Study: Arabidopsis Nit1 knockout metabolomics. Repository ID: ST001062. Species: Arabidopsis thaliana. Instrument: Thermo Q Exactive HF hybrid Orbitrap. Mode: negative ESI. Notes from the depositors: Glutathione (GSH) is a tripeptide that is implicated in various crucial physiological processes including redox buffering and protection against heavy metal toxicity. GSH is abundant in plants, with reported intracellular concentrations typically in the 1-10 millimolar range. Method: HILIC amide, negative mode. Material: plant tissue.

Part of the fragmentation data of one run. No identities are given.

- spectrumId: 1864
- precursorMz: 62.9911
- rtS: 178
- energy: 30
mass,Relative [%]
62.9841,100
62.9908,29

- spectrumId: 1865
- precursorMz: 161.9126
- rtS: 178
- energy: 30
mass,Relative [%]
61.9870,8
115.9195,100
161.9128,32

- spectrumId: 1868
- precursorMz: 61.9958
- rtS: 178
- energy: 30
mass,Relative [%]
61.9870,100

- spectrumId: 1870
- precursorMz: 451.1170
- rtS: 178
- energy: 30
mass,Relative [%]
61.9870,100
63.9913,16

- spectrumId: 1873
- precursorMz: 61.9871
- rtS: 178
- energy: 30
mass,Relative [%]
61.9870,100

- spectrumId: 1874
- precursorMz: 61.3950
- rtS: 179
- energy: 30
mass,Relative [%]
61.3952,100
61.5796,13
61.8511,45
61.8550,28

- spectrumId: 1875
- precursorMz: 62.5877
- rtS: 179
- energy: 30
mass,Relative [%]
61.9869,100
62.9839,2
62.9910,1

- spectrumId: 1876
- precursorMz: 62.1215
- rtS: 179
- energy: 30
mass,Relative [%]
61.9870,100

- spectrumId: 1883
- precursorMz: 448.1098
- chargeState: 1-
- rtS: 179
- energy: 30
mass,Relative [%]
61.9870,100

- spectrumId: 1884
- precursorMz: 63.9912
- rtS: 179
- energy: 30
mass,Relative [%]
63.9912,100

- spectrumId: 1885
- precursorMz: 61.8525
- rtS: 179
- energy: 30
mass,Relative [%]
61.9870,100

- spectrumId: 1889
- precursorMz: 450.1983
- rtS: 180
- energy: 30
mass,Relative [%]
61.9870,100
63.9913,12
